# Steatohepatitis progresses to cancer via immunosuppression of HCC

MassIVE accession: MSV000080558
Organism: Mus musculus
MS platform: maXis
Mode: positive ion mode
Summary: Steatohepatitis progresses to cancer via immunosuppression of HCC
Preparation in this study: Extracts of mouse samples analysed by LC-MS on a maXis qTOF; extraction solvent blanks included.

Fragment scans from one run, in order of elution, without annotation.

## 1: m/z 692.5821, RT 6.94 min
strong (>25%): 282.279	300.291
weak (<25%): 129.109	252.268	264.268	265.270	283.283	284.285	301.294	302.296	357.276	447.337

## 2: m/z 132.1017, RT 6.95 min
strong (>25%): 86.094	132.104
weak (<25%): 87.089	113.972

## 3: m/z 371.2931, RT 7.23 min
strong (>25%): 81.069	118.088	135.116	161.132	163.931	224.089	235.169	261.223	267.148	289.742	297.154	355.223	369.351	371.291

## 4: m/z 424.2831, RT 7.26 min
strong (>25%): 252.269	422.324
weak (<25%): 99.986	140.072	142.031	173.014	183.118	189.165	198.055	267.153	270.281	271.291	399.242	418.760

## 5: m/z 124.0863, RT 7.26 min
strong (>25%): 124.087
weak (<25%): 78.034

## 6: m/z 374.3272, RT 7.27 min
strong (>25%): 118.089	372.305	374.326
weak (<25%): 122.025	131.074	272.091	282.277	331.136	338.307	340.663	354.302	355.265	356.320	357.274

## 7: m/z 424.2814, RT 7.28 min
strong (>25%): 85.028	252.266	422.318	424.278
weak (<25%): 105.075	135.119	198.049	228.975	253.270	270.279	331.193	336.077	406.275	422.245

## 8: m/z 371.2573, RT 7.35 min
strong (>25%): 371.257
weak (<25%): 161.096	181.131	203.118	235.168	267.096	271.174	279.207	299.757	315.211	330.148	353.249	353.696	359.429

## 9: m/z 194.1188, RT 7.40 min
strong (>25%): 135.046	194.117
weak (<25%): 83.878	131.000	152.947	168.078	171.005	171.104	183.016

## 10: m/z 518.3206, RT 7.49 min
strong (>25%): 104.105	459.249	518.323
weak (<25%): 86.095	184.073	313.276	314.281	335.253	460.252	478.326	515.312	515.601	515.815	516.315

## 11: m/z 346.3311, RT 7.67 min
strong (>25%): 346.333
weak (<25%): 109.099	148.061	154.024	231.218	300.267	300.294	310.306	311.318	313.386	326.300	328.325	337.218	344.315

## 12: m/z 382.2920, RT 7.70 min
strong (>25%): 382.289
weak (<25%): 83.080	123.116	182.995	200.042	215.144	261.219	313.209	320.225	330.071	345.254	360.126	379.797	380.686

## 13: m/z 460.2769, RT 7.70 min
strong (>25%): 417.242	460.280
weak (<25%): 93.069	143.062	176.991	177.130	195.139	333.166	337.267	399.225	418.237	419.256	438.327	458.291

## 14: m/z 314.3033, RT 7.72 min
strong (>25%): 284.290	296.294	314.307
weak (<25%): 81.067	86.105	95.085	104.099	131.001	184.074	246.124	268.297	273.177	288.102	301.197

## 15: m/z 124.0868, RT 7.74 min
strong (>25%): 124.038	124.087
weak (<25%): 123.964

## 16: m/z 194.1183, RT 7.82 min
strong (>25%): 194.119
weak (<25%): 135.045	135.155	172.975	175.115	176.042

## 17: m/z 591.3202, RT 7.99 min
strong (>25%): 180.103	299.142	300.144
weak (<25%): 212.131	239.119	301.120	301.157	303.165	305.185	306.188	465.216	466.332	589.447	591.315

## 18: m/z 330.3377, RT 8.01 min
strong (>25%): 282.313	310.311	312.327	330.339
weak (<25%): 79.055	109.092	135.115	247.242	288.169	294.304	311.296	311.678	313.327	328.267

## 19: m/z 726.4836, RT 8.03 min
strong (>25%): 173.093	726.484
weak (<25%): 86.096	156.049	174.094	185.168	213.161	276.105	382.709	496.319	497.322	514.336	515.341	723.506

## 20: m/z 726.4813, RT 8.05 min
strong (>25%): 173.094	185.165	496.317	724.475	726.485
weak (<25%): 156.049	314.249	315.259	384.247	410.263	514.316	723.413	723.486	723.526

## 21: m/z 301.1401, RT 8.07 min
strong (>25%): 301.140
weak (<25%): 120.996	158.031	184.072	197.157	234.117	238.099	254.140	259.170	268.148	283.237	285.256	299.129	299.264

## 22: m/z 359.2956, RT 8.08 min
strong (>25%): 359.294
weak (<25%): 83.083	135.117	145.107	149.130	163.146	181.122	195.136	203.174	221.156	245.230	263.211	341.288	343.286

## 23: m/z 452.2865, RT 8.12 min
strong (>25%): 149.129	162.021	163.149	180.034	280.297	281.304	450.357
weak (<25%): 137.130	290.850	359.250	417.295	434.296	442.040	445.292

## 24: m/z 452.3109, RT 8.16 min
strong (>25%): 280.305	450.351	452.308
weak (<25%): 81.071	123.120	153.162	162.017	180.029	233.894	280.235	298.309	378.296	388.188	402.097

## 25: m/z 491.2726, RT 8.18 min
strong (>25%): 491.272
weak (<25%): 123.117	175.154	176.987	178.994	184.182	219.990	251.023	295.224	318.318	339.291	354.185	399.482	489.271

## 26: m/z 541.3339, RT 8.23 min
strong (>25%): 541.334
weak (<25%): 95.084	106.052	140.067	251.179	321.910	355.278	383.219	447.727	470.773	498.492	507.504	508.002	539.452

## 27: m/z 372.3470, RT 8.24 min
strong (>25%): 328.319	372.349
weak (<25%): 83.050	88.076	210.146	298.312	310.186	310.310	311.310	312.313	329.326	340.921	356.244	370.336

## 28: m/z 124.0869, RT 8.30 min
strong (>25%): 124.038	124.086
weak (<25%): 123.086	124.224	124.275

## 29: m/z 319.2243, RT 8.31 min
strong (>25%): 319.227
weak (<25%): 116.071	119.020	147.084	163.087	178.007	189.091	189.151	225.082	297.993	298.188	311.060	312.270	317.224

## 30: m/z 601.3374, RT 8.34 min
strong (>25%): 341.305	583.325
weak (<25%): 155.009	173.023	317.060	342.304	436.266	447.261	565.326	581.316	582.370	584.331	598.131	598.315

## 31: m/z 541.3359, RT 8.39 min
strong (>25%): 541.336
weak (<25%): 102.054	104.105	120.063	146.981	184.072	341.305	388.200	441.273	450.275	487.278	524.370	538.318	538.378

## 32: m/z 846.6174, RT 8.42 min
strong (>25%): 487.279	546.351	547.358
weak (<25%): 104.105	488.284	548.350	808.001

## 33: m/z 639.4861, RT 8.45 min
strong (>25%): 339.218	357.230	375.242	639.488
weak (<25%): 193.158	313.272	321.210	340.225	358.238	359.185	497.556	540.543	621.473	637.465

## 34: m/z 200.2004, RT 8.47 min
strong (>25%): 200.198
weak (<25%): 83.081	176.979

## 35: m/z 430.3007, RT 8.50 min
strong (>25%): 166.052	366.305	393.220	430.302
weak (<25%): 104.108	149.019	167.055	184.069	221.158	261.217	275.768	330.997	367.304	391.188

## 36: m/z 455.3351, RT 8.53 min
strong (>25%): 455.333
weak (<25%): 115.034	144.103	251.064	293.190	314.160	361.312	397.189	427.073	452.277	452.369	453.293	453.346	453.383

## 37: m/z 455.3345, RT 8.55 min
strong (>25%): 455.335
weak (<25%): 88.040	113.056	115.035	132.090	161.044	304.681	320.101	370.428	373.260	397.175	452.798	453.294	453.372

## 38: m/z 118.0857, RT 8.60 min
strong (>25%): 118.086
weak (<25%): 118.237	118.428

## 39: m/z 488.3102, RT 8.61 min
strong (>25%): 445.268	488.313
weak (<25%): 130.053	176.988	248.163	393.228	436.211	444.313	447.282	485.291	485.331	485.818	486.273	486.312

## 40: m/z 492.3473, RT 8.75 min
strong (>25%): 320.335	492.347
weak (<25%): 95.079	98.983	124.993	142.024	155.008	177.160	338.334	339.342	422.271	476.361	483.792	490.331

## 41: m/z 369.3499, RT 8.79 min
strong (>25%): 259.244	369.348
weak (<25%): 110.104	111.116	135.118	161.135	207.208	216.192	251.004	285.261	319.190	330.674	340.234	367.282

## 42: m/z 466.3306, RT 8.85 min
strong (>25%): 294.318	466.331
weak (<25%): 109.102	157.048	198.147	202.133	221.161	312.332	365.328	447.341	463.277	463.333	463.985	464.309

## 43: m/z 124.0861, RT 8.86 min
strong (>25%): 124.087
weak (<25%): 79.050	115.967

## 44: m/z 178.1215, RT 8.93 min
strong (>25%): 178.123
weak (<25%): 119.047	128.141	131.056	136.092	167.078

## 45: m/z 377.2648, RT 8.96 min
strong (>25%): 377.269
weak (<25%): 107.050	117.068	126.031	163.150	217.072	242.035	245.198	245.859	261.016	338.753	351.040	355.202	361.198

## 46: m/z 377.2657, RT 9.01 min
strong (>25%): 377.269
weak (<25%): 144.957	174.990	189.168	195.121	245.112	249.195	291.046	299.201	320.226	341.178	355.183	355.258	370.306

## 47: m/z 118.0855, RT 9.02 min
strong (>25%): 118.087
weak (<25%): 76.934	98.020

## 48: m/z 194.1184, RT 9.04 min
strong (>25%): 135.042	194.122
weak (<25%): 108.913	111.092	136.051	143.058	173.122

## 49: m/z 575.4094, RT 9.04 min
strong (>25%): 575.409
weak (<25%): 99.076	109.099	203.057	235.171	277.061	306.072	435.980	451.500	552.164	556.373	560.350	562.054	573.454

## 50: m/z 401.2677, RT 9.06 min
strong (>25%): 399.304	401.264
weak (<25%): 121.100	129.018	129.053	189.011	199.065	286.018	296.293	304.211	333.212	366.227	371.264	388.254

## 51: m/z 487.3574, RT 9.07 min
strong (>25%): 485.328	487.361
weak (<25%): 94.041	149.134	151.048	197.085	222.908	277.220	284.032	339.303	355.272	395.339	466.655	485.375

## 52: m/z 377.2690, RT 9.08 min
strong (>25%): 377.265
weak (<25%): 133.089	187.151	195.124	197.980	213.163	259.075	287.238	297.133	314.688	337.205	341.173	355.228	357.711

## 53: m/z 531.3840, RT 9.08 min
strong (>25%): 531.381
weak (<25%): 132.997	139.076	193.120	271.967	319.698	327.254	353.688	477.729	489.331	503.481	510.003	528.343	529.351

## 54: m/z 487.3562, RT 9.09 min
strong (>25%): 487.358
weak (<25%): 96.090	106.063	107.086	153.087	163.116	197.080	330.741	337.203	339.291	376.211	469.289	485.279	485.319

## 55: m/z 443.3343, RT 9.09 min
strong (>25%): 443.332
weak (<25%): 85.027	126.019	163.146	183.104	187.009	247.114	248.142	276.137	285.185	337.202	403.682	407.162	441.244

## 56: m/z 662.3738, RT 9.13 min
strong (>25%): 197.081	341.307	662.370
weak (<25%): 134.956	135.115	148.005	169.084	221.119	317.052	384.219	501.315	523.458	580.389	660.499

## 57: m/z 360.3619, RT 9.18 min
strong (>25%): 268.306	317.187	337.209	360.359
weak (<25%): 121.073	123.115	129.073	202.109	208.096	251.891	260.170	324.227	340.289	358.204

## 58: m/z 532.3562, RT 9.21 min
strong (>25%): 120.968	164.007	529.342	530.349	532.356
weak (<25%): 236.050	256.163	264.255	299.188	393.236	463.822	485.348	521.777	527.281

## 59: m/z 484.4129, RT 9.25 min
strong (>25%): 484.412
weak (<25%): 124.078	135.114	194.119	196.132	208.132	219.209	283.181	305.686	337.220	380.271	442.427	481.358	482.393

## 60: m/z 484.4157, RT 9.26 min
strong (>25%): 484.414
weak (<25%): 142.027	194.125	205.053	206.122	208.137	355.361	410.158	411.318	417.202	422.473	481.367	482.361	482.398
